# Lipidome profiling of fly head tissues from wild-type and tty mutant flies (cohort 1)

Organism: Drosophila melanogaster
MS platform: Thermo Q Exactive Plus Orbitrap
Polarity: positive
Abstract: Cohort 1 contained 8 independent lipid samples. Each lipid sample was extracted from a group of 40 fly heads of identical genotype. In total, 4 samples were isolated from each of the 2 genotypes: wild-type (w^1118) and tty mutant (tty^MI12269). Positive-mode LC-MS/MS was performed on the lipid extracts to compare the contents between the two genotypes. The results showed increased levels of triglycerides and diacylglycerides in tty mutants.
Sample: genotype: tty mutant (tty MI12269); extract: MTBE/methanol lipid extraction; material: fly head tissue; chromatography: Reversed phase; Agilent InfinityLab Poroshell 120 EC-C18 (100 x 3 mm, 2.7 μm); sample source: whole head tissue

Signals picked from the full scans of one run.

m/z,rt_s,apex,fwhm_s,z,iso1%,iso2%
621.561,990,3.9e5,7,-,-,-
867.740,990,2.7e5,9,1,59,-
929.835,990,1.3e5,6,-,-,-
445.278,990,1.2e5,3,-,-,-
561.917,990,1.0e5,18,-,-,-
536.165,990,8.3e4,8,-,-,-
764.749,990,8.6e4,5,-,-,-
607.545,990,7.9e4,9,-,-,-
781.748,990,6.9e4,4,-,-,-
775.754,991,1.4e5,12,-,-,-
905.757,991,8.9e4,6,-,-,-
638.587,991,5.0e5,8,-,-,-
806.759,991,2.2e5,7,-,-,-
747.723,991,1.7e5,12,1,75,-
928.833,991,1.7e5,7,-,-,-
758.222,991,1.2e5,9,-,-,-
783.726,991,1.2e5,18,-,-,-
663.591,991,1.0e5,9,-,-,-
622.564,992,2.1e5,6,-,-,-
825.695,992,1.6e5,8,1,55,-
753.680,992,1.3e5,19,-,-,-
758.570,992,1.1e5,18,-,-,-
799.678,992,1.1e5,9,-,-,-
547.472,992,9.6e4,7,-,-,-
782.713,992,9.3e4,6,-,-,-
684.614,992,8.5e4,11,-,-,-
760.586,992,6.3e4,5,-,-,-
381.342,992,1.5e5,12,-,-,-
529.440,992,1.2e5,24,-,-,-
762.661,992,8.9e4,6,-,-,-
376.342,992,6.4e4,4,-,-,-
634.564,993,1.3e5,6,-,-,-
833.780,993,1.3e5,10,-,-,-
363.228,993,1.3e5,10,-,-,-
734.812,993,1.0e5,7,-,-,-
792.781,993,1.0e5,4,-,-,-
729.562,993,8.4e4,8,-,-,-
366.264,993,5.0e4,3,-,-,-
363.304,993,4.7e4,3,-,-,-
639.590,993,2.7e5,8,-,-,-
807.763,993,1.4e5,9,-,-,-
458.420,994,2.9e5,18,-,-,-
647.576,994,2.6e5,13,1,50,-
740.522,994,6.4e4,7,-,-,-
685.617,994,5.7e4,6,-,-,-
633.561,994,2.1e5,9,-,-,-
666.609,994,1.3e5,6,-,-,-
896.853,994,9.2e4,5,-,-,-
534.886,994,7.8e4,10,-,-,-
352.306,994,5.9e4,4,-,-,-
832.776,995,1.8e5,14,-,-,-
881.798,995,1.2e5,3,-,-,-
745.557,995,1.0e5,10,-,-,-
551.503,996,3.5e5,12,1,47,-
857.748,996,3.0e5,13,-,-,-
486.356,996,1.2e5,340,-,-,-
650.005,996,9.0e4,16,-,-,-
598.939,996,6.8e4,6,-,-,-
501.374,996,6.2e4,5,-,-,-
380.300,996,5.9e4,5,-,-,-
564.989,996,8.2e4,7,-,-,-
719.542,996,6.1e4,21,-,-,-
717.525,997,7.1e4,6,-,-,-
765.577,997,6.9e4,3,-,-,-
910.871,997,1.6e5,9,-,-,-
380.279,997,6.7e4,25,-,-,-
923.874,998,4.0e5,11,-,-,-
859.775,998,1.6e5,8,-,-,-
849.997,998,9.4e4,11,-,-,-
685.203,998,8.2e4,8,-,-,-
851.567,998,6.9e4,5,-,-,-
573.488,998,6.2e4,4,-,-,-
309.257,998,6.0e4,8,-,-,-
472.436,998,3.6e5,36,-,-,-
678.609,998,1.5e5,5,-,-,-
906.811,998,1.4e5,12,-,-,-
859.793,998,1.1e5,11,-,-,-
416.243,998,1.1e5,13,-,-,-
611.184,998,8.4e4,10,-,-,-
555.890,998,6.9e4,5,-,-,-
840.792,999,2.1e5,12,-,-,-
493.408,999,1.4e5,18,-,-,-
459.424,999,1.2e5,9,-,-,-
550.491,999,8.1e4,3,-,-,-
366.264,999,7.7e4,18,-,-,-
400.254,999,7.7e4,6,-,-,-
858.790,999,1.2e5,15,-,-,-
897.730,999,1.0e5,13,-,-,-
399.347,999,9.4e4,12,-,-,-
594.944,1000,2.1e5,12,-,-,-
577.486,1000,1.3e5,6,-,-,-
352.306,1000,9.6e4,8,-,-,-
307.248,1000,9.4e4,332,-,-,-
492.405,1000,4.1e5,158,-,-,-
665.606,1000,3.8e5,10,-,-,-
520.436,1000,2.7e5,74,-,-,-
833.760,1000,1.8e5,11,-,-,-
464.292,1000,1.4e5,7,-,-,-
308.279,1000,1.1e5,15,-,-,-
871.714,1000,9.5e4,13,-,-,-
435.315,1000,6.6e4,11,-,-,-
547.472,1001,1.2e5,7,-,-,-
659.576,1001,1.2e5,9,-,-,-
589.948,1001,1.1e5,16,-,-,-
826.700,1001,7.7e4,6,-,-,-
603.535,1001,3.3e5,11,1,48,-
653.606,1001,2.5e5,14,-,-,-
464.349,1001,1.7e5,10,-,-,-
875.976,1001,1.0e5,10,-,-,-
534.886,1001,8.5e4,11,-,-,-
951.905,1001,8.0e4,6,-,-,-
472.436,1002,3.9e5,22,-,-,-
309.227,1002,2.8e5,61,-,-,-
907.815,1002,1.7e5,11,-,-,-
365.320,1002,1.4e5,16,-,-,-
402.227,1002,1.2e5,21,-,-,-
764.574,1002,1.1e5,23,-,-,-
536.958,1002,9.7e4,20,-,-,-
762.661,1002,7.0e4,12,-,-,-
599.503,1002,6.8e4,8,-,-,-
331.002,1002,6.5e4,3,-,-,-
636.579,1002,2.0e5,11,-,-,-
515.424,1002,1.6e5,8,-,-,-
318.191,1002,9.6e4,22,-,-,-
833.780,1002,9.3e4,5,-,-,-
972.895,1003,3.9e5,12,1,73,-
986.911,1003,3.2e5,13,1,71,-
329.005,1003,1.3e5,347,-,-,-
805.712,1003,1.2e5,8,-,-,-
534.452,1003,1.2e5,19,-,-,-
313.273,1004,1.1e5,4,-,-,-
907.773,1004,1.2e5,11,-,-,-
736.645,1004,1.0e5,12,-,-,-
608.634,1004,9.6e4,8,-,-,-
759.222,1004,7.5e4,64,-,-,-
354.285,1004,7.2e4,6,-,-,-
652.603,1005,4.8e5,15,-,-,-
537.879,1005,4.3e5,357,1,19,-
635.576,1005,4.0e5,12,-,-,-
450.333,1005,1.6e5,5,-,-,-
368.264,1005,1.2e5,10,-,-,-
507.424,1005,9.0e4,16,-,-,-
792.781,1005,1.2e5,11,1,49,-
654.610,1005,6.7e4,7,-,-,-
788.544,1005,6.1e4,23,-,-,-
433.331,1005,5.2e4,3,-,-,-
478.389,1006,3.1e5,347,1,31,-
869.757,1006,2.6e5,11,-,-,-
597.937,1006,2.1e5,340,-,-,-
810.783,1006,8.5e4,9,-,-,-
755.696,1006,7.9e4,26,-,-,-
832.241,1006,7.9e4,9,-,-,-
438.379,1006,7.6e4,4,-,-,-
657.558,1006,6.6e4,10,-,-,-
638.587,1006,5.5e4,5,-,-,-
663.454,1006,5.3e4,9,-,-,-
327.008,1006,1.5e5,324,-,-,-
975.915,1007,1.7e5,10,-,-,-
898.786,1007,1.2e5,11,-,-,-
501.375,1007,8.9e4,12,-,-,-
625.968,1007,4.7e4,3,-,-,-
974.910,1008,2.5e5,12,-,-,-
775.754,1008,2.3e5,9,1,61,-
364.233,1008,2.2e5,313,-,-,-
731.578,1008,9.9e4,10,-,-,-
760.221,1008,4.9e4,7,-,-,-
786.601,1008,4.6e4,5,-,-,-
808.775,1009,4.0e5,10,1,64,-
444.274,1009,3.2e5,101,-,-,-
928.833,1009,3.0e5,12,1,78,-
434.311,1009,2.7e5,346,-,-,-
506.421,1009,2.2e5,339,-,-,-
718.539,1009,2.0e5,5,-,-,-
397.383,1009,2.0e5,13,-,-,-
895.772,1009,1.4e5,10,1,74,27
908.776,1009,1.2e5,8,-,-,-
356.280,1009,8.3e4,34,-,-,-
918.885,1009,7.2e4,7,-,-,-
504.931,1009,6.4e4,5,-,-,-
327.078,1009,5.6e4,6,-,-,-
870.758,1010,1.9e5,17,1,68,-
914.818,1010,1.9e5,27,-,-,-
742.683,1010,1.1e5,24,-,-,-
797.663,1010,7.8e4,34,-,-,-
726.661,1010,6.7e4,17,-,-,-
622.650,1010,6.2e4,12,-,-,-
425.362,1010,5.7e4,18,-,-,-
409.383,1010,5.5e4,11,-,-,-
612.181,1010,5.0e4,10,-,-,-
834.239,1010,4.9e4,11,-,-,-
745.557,1010,1.1e5,24,-,-,-
684.614,1010,8.4e4,10,-,-,-
887.789,1010,6.9e4,11,-,-,-
741.526,1010,4.8e4,4,-,-,-
398.386,1011,7.7e4,3,-,-,-
365.236,1011,4.8e4,4,-,-,-
836.798,1011,1.8e5,9,-,-,-
344.157,1011,1.1e5,312,-,-,-
563.540,1011,1.1e5,8,-,-,-
685.203,1011,7.4e4,18,-,-,-
495.441,1011,6.4e4,19,-,-,-
828.714,1012,1.8e5,32,-,-,-
531.889,1012,7.6e4,16,-,-,-
899.789,1012,7.0e4,17,-,-,-
879.741,1012,1.2e5,5,-,-,-
523.472,1012,6.6e4,7,-,-,-
800.683,1013,1.0e5,10,-,-,-
743.542,1013,8.0e4,14,-,-,-
537.524,1013,6.3e4,8,-,-,-
535.455,1013,5.8e4,15,-,-,-
842.726,1013,5.1e4,19,-,-,-
817.765,1013,5.1e4,7,-,-,-
395.367,1013,3.3e5,11,1,32,-
851.711,1013,1.5e5,26,-,-,-
370.346,1013,1.2e5,8,-,-,-
673.580,1013,9.1e4,10,-,-,-
776.859,1013,8.9e4,12,-,-,-
717.526,1013,7.0e4,30,-,-,-
839.747,1013,6.3e4,10,-,-,-
943.852,1013,5.2e4,20,-,-,-
825.694,1014,2.4e5,49,1,61,-
930.885,1014,5.8e4,8,-,-,-
305.251,1014,5.3e4,3,-,-,-
624.236,1014,4.8e4,18,-,-,-
867.740,1014,4.6e4,3,-,-,-
686.201,1015,5.4e4,10,-,-,-
536.166,1015,4.9e4,11,-,-,-
917.836,1015,4.1e5,20,-,-,-
852.713,1015,9.3e4,9,-,-,-
685.580,1015,8.0e4,8,-,-,-
729.562,1015,5.4e4,21,-,-,-
797.743,1016,2.6e5,24,-,-,-
799.679,1016,1.7e5,36,-,-,-
416.243,1016,8.2e4,29,-,-,-
651.599,1016,3.3e5,9,-,-,-
672.577,1016,3.1e5,10,-,-,-
663.598,1016,2.0e5,8,-,-,-
694.650,1016,1.7e5,11,1,61,-
548.468,1016,1.2e5,10,1,41,-
777.862,1016,6.6e4,5,-,-,-
598.939,1016,5.2e4,16,-,-,-
394.353,1016,4.7e4,10,-,-,-
707.653,1017,2.0e5,10,-,-,-
382.346,1017,1.3e5,8,-,-,-
758.570,1017,9.4e4,12,1,55,-
942.849,1017,8.9e4,9,-,-,-
403.232,1017,8.6e4,30,-,-,-
908.828,1017,7.2e4,3,-,-,-
965.921,1017,7.1e4,8,-,-,-
762.843,1017,5.4e4,12,-,-,-
944.900,1017,5.2e4,9,-,-,-
885.778,1017,1.4e5,10,-,-,-
690.618,1017,1.1e5,9,1,70,-
605.550,1017,7.7e4,6,-,-,-
579.535,1017,7.1e4,10,-,-,-
306.264,1017,6.9e4,31,-,-,-
833.241,1017,6.0e4,26,-,-,-
577.498,1017,5.9e4,11,-,-,-
316.321,1017,5.5e4,13,-,-,-
737.649,1017,4.6e4,5,-,-,-
964.918,1018,2.3e5,9,-,-,-
612.182,1018,4.9e4,4,-,-,-
711.633,1018,4.8e4,12,-,-,-
309.258,1019,3.6e5,11,1,27,-
430.259,1019,3.6e5,360,-,-,-
887.825,1019,2.7e5,12,-,-,-
692.634,1019,1.9e5,13,1,53,-
771.648,1019,6.8e4,18,-,-,-
990.934,1019,6.2e4,10,-,-,-
352.306,1019,5.9e4,11,-,-,-
625.968,1019,5.6e4,9,-,-,-
839.779,1019,4.9e4,8,-,-,-
706.650,1019,3.0e5,11,-,-,-
504.931,1019,4.8e4,20,-,-,-
938.902,1019,4.7e4,8,-,-,-
304.248,1020,2.0e5,338,-,-,-
899.746,1020,6.7e4,9,-,-,-
530.443,1020,6.4e4,8,-,-,-
760.585,1020,6.0e4,14,-,-,-
536.166,1020,4.8e4,33,-,-,-
886.822,1021,3.6e5,15,-,-,-
909.788,1021,2.2e5,11,1,79,25
988.927,1021,2.1e5,10,-,-,-
829.716,1021,8.1e4,12,1,51,-
888.829,1021,7.5e4,10,-,-,-
765.578,1021,5.6e4,11,-,-,-
400.254,1021,5.8e4,39,-,-,-
316.126,1021,5.0e4,96,-,-,-
854.729,1022,2.4e5,49,-,-,-
989.930,1022,1.5e5,10,-,-,-
637.592,1022,9.6e4,9,1,48,-
610.650,1023,5.8e4,13,-,-,-
826.768,1023,5.6e4,6,-,-,-
810.753,1024,7.9e4,8,-,-,-
420.295,1024,5.0e4,7,-,-,-
654.619,1024,1.6e5,11,-,-,-
659.574,1024,6.2e4,7,-,-,-
1014.943,1024,5.1e4,9,-,-,-
384.370,1025,2.9e5,13,1,18,-
686.201,1025,4.9e4,11,-,-,-
662.681,1025,4.7e4,13,-,-,-
784.666,1026,4.9e4,12,-,-,-
956.864,1026,2.6e5,13,1,74,-
311.273,1027,2.1e5,10,-,-,-
655.622,1027,9.6e4,8,-,-,-
935.804,1027,5.4e4,12,-,-,-
914.817,1027,4.9e4,8,-,-,-
433.331,1027,4.6e4,20,-,-,-
853.726,1027,3.9e5,48,-,-,-
897.788,1027,9.6e4,11,-,-,-
380.255,1027,5.6e4,5,-,-,-
331.002,1027,4.9e4,284,-,-,-
565.556,1028,6.2e4,11,-,-,-
389.345,1028,5.3e4,12,-,-,-
325.289,1028,9.2e4,11,-,-,-
838.813,1028,8.3e4,11,-,-,-
823.680,1028,5.0e4,12,-,-,-
384.361,1029,9.8e4,13,-,-,-
636.665,1029,7.2e4,12,1,50,-
310.201,1029,4.6e4,14,-,-,-
312.277,1030,5.5e4,12,-,-,-
827.710,1030,2.9e5,49,-,-,-
708.666,1030,2.3e5,10,1,62,-
683.644,1030,1.5e5,14,-,-,-
382.316,1030,6.6e4,39,-,-,-
461.367,1030,5.3e4,26,-,-,-
668.635,1031,3.1e5,9,1,53,-
865.833,1031,5.5e4,9,-,-,-
563.540,1031,4.6e4,10,-,-,-
409.383,1032,1.2e5,8,1,36,-
804.890,1032,4.8e4,21,-,-,-
879.741,1032,1.4e5,29,1,60,-
841.763,1032,4.7e4,6,-,-,-
673.590,1032,4.6e4,6,-,-,-
944.864,1033,2.6e5,16,1,70,-
867.778,1034,1.1e5,7,1,64,-
946.916,1034,7.1e4,8,-,-,-
810.753,1034,7.0e4,6,-,-,-
1031.952,1034,6.8e4,6,-,-,-
591.571,1034,5.6e4,12,-,-,-
841.726,1034,5.4e4,35,-,-,-
432.332,1035,9.8e4,314,-,-,-
746.570,1035,5.1e4,32,-,-,-
332.149,1035,1.7e5,314,1,26,-
313.289,1036,1.8e5,18,-,-,-
893.793,1036,8.5e4,10,1,61,-
687.678,1036,8.0e4,11,1,50,-
399.347,1036,7.8e4,323,-,-,-
1032.956,1036,5.4e4,7,-,-,-
982.880,1036,5.2e4,10,-,-,-
933.904,1036,4.9e4,7,-,-,-
678.688,1037,4.9e5,10,-,-,-
1026.996,1037,2.6e5,8,-,-,-
386.378,1037,1.1e5,9,-,-,-
818.905,1037,8.6e4,17,1,74,-
331.284,1037,8.2e4,295,-,-,-
399.389,1037,5.6e4,15,-,-,-
958.917,1037,4.9e4,6,1,69,-
658.651,1038,1.7e5,8,-,-,-
689.694,1038,1.3e5,11,-,-,-
435.315,1038,7.4e4,322,-,-,-
301.289,1038,6.2e4,7,-,-,-
882.840,1038,1.8e5,11,1,26,-
705.716,1038,1.0e5,12,-,-,-
977.930,1038,8.9e4,10,1,45,-
696.607,1038,6.8e4,11,-,-,-
371.367,1039,8.3e4,10,-,-,-
673.666,1039,7.0e4,8,-,-,-
372.319,1039,1.9e5,327,-,-,-
990.942,1039,1.3e5,9,-,-,-
650.681,1039,4.9e4,13,-,-,-
1027.999,1040,1.9e5,8,1,42,-
460.363,1040,1.6e5,323,-,-,-
976.927,1040,1.3e5,10,-,-,-
699.605,1040,8.5e4,13,-,-,-
659.655,1040,7.8e4,10,-,-,-
1016.958,1040,7.1e4,10,-,-,-
993.900,1040,5.9e4,9,1,92,-
372.361,1040,2.2e5,11,-,-,-
447.347,1040,2.1e5,318,1,36,-
914.853,1040,1.6e5,12,1,50,26
363.229,1040,9.8e4,3,-,-,-
369.126,1040,7.4e4,10,-,-,-
679.691,1040,7.2e4,8,-,-,-
702.703,1040,6.7e4,10,-,-,-
826.776,1040,5.6e4,4,-,-,-
970.880,1040,5.1e4,14,-,-,-
950.910,1040,5.0e4,9,-,-,-
891.852,1040,5.0e4,14,-,-,-
717.725,1040,4.8e4,11,-,-,-
646.011,1040,4.6e4,21,-,-,-
938.823,1041,1.0e5,11,-,-,-
991.946,1041,9.5e4,9,-,-,-
438.379,1041,5.5e4,22,-,-,-
823.680,1041,5.0e4,14,-,-,-
352.306,1041,4.7e4,287,-,-,-
911.804,1041,1.9e5,11,1,59,-
388.342,1041,1.7e5,315,-,-,-
690.697,1041,6.4e4,13,-,-,-
1017.962,1041,5.6e4,6,-,-,-
